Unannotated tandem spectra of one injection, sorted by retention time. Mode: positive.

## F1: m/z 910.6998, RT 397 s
226.944 731
255.204 838
283.170 696
288.929 713
424.954 767
439.155 999
460.856 803
471.149 892
487.750 713
523.034 749
535.800 696
555.378 874
701.444 731
819.361 731

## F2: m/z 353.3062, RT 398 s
92.125 77
121.064 314
122.063 70
131.087 74
161.153 71
165.092 197
166.091 205
183.106 79
220.930 71
227.127 999
229.123 73
247.201 95
265.181 79
310.212 77

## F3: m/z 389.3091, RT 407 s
133.086 531
149.023 999
150.028 455
166.089 544
225.050 569
249.115 595
264.197 518
289.149 531
317.205 493
350.178 518
386.304 632
387.083 481
387.178 544
387.255 759

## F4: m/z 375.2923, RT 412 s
145.098 120
166.977 126
191.039 126
221.157 112
223.067 101
242.919 142
251.173 126
262.904 128
309.202 999
310.203 177
339.674 117
373.051 98
373.201 101
373.262 183

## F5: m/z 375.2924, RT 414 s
112.119 123
193.160 114
226.944 106
279.229 143
289.149 106
307.969 106
309.203 999
310.206 220
349.221 120
360.218 106
360.913 106
371.231 108
373.112 137
373.243 120

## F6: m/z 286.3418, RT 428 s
101.007 442
111.114 344
145.093 417
170.039 426
172.105 475
175.912 352
224.890 368
225.977 311
232.194 434
244.009 336
268.298 311
270.218 360
284.292 565
284.336 999

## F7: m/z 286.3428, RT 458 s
119.089 618
125.096 594
144.104 654
220.934 559
240.227 500
247.130 452
265.910 452
268.303 464
284.297 713
284.327 999

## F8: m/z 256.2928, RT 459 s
101.985 922
103.075 692
116.107 922
158.982 711
163.155 999
179.077 942
183.906 788
195.910 903
230.253 903

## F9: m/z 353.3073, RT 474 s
131.087 773
151.145 697
157.046 735
161.130 829
171.067 716
195.893 886
218.171 773
226.180 924
258.242 848
267.118 999
279.121 867
303.299 848
331.311 829
351.283 754

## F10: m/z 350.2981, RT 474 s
112.028 377
172.204 318
204.199 348
216.922 370
224.051 318
231.139 503
239.231 303
240.249 340
285.306 296
313.202 296
313.270 999
314.265 318
331.284 696
341.237 392

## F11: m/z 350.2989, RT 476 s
83.944 763
135.966 726
216.923 672
239.238 708
240.249 690
251.895 836
281.911 926
293.246 836
320.904 999
331.282 618
347.222 836
348.168 908

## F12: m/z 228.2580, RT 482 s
111.080 336
128.951 436
143.958 427
145.928 999
148.985 400
158.962 400
163.147 327
175.078 545
186.089 318
186.955 463
193.951 354
210.219 400
216.133 400

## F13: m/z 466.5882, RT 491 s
140.147 752
196.172 541
211.185 494
242.283 588
246.870 482
264.937 506
265.955 529
283.166 470
384.858 517
463.277 576
463.773 905
464.232 482
464.266 482
464.308 999

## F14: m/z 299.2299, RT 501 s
110.973 754
184.886 982
189.118 701
195.175 771
220.210 736
229.083 754
238.227 999
239.226 701
252.161 719
258.281 719
259.273 701
264.167 807
291.182 789
295.090 807

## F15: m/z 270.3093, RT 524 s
112.989 933
128.956 999
183.115 888
209.154 866
223.031 910
224.916 822
231.106 777

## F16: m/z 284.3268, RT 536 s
102.094 560
124.125 696
144.047 560
174.999 893
182.021 621
188.044 590
233.210 621
238.113 666
246.227 545
247.240 621
261.908 560
261.933 999
282.183 560
282.278 848

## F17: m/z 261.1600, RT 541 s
99.100 513
171.065 527
182.892 594
217.892 837
237.098 486
256.267 689
257.093 581
257.246 513
258.277 999
259.077 567
259.114 675
259.208 500
259.281 554

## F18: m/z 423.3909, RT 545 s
234.068 838
245.114 838
255.904 624
288.929 999
339.142 713
353.302 785
359.142 928
367.216 642

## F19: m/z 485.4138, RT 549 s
159.963 653
166.089 717
186.158 525
216.932 512
226.946 551
283.263 679
288.918 589
307.867 538
331.138 576
367.788 525
418.131 512
482.265 807
482.567 832
483.246 999

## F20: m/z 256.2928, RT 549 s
95.086 320
149.131 393
164.015 253
191.066 280
203.943 273
209.137 300
213.918 260
217.039 426
256.294 999

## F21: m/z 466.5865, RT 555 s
220.931 980
242.286 795
243.288 907
277.167 999
323.974 777
327.934 703
330.913 722
396.980 703
425.350 962
426.332 888
434.724 851
463.759 536
464.281 833

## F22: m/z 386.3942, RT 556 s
111.116 164
132.091 136
161.132 365
213.162 181
219.204 179
245.226 176
367.332 999
368.339 504
371.230 309
383.330 134
384.206 433
384.283 155
384.313 164
384.705 237

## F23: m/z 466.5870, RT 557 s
106.071 480
141.960 369
197.983 420
227.952 469
342.205 389
365.136 449
373.697 400
377.074 429
391.185 480
392.816 380
400.896 420
427.230 389
463.306 599
464.306 999

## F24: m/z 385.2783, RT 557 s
87.950 363
127.034 336
193.935 381
203.061 391
231.179 490
252.870 327
287.283 391
298.959 391
315.237 372
320.862 336
367.329 345
371.235 445
383.220 336
385.282 999

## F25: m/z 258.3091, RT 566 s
177.077 456
179.013 469
212.875 555
224.242 444
243.015 555
256.114 592
256.265 999
256.300 518

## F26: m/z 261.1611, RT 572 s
216.130 823
237.892 567
243.185 472
259.081 999
259.110 472
259.225 580

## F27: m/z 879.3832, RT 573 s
158.963 44
172.115 217
173.119 37
187.008 32
268.020 49
286.035 75
288.031 47
467.896 33
471.104 999
472.107 303
473.102 468
474.105 140
474.149 32
475.099 144

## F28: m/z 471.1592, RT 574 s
116.056 187
117.056 98
128.146 151
160.136 101
172.114 999
173.116 119
174.111 96
265.962 194
286.033 184
322.132 96
395.158 131
405.338 95
468.537 134
469.290 234

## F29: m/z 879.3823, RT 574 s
116.050 118
128.143 50
172.113 83
174.134 39
227.957 39
270.031 53
286.034 56
431.167 40
471.104 999
472.104 131
473.101 548
474.098 169
475.091 71
766.837 48

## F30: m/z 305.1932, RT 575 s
147.123 948
149.021 965
233.080 864
239.913 762
251.000 999
274.104 931
303.094 694
303.137 474

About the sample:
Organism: Cyanobacteria
Acquired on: maXis
Preparation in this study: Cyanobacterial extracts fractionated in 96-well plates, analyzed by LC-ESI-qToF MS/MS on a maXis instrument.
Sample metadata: method: LC-ESI-qToF MS/MS, maXis
Dataset: Cyanobacteria
Accession: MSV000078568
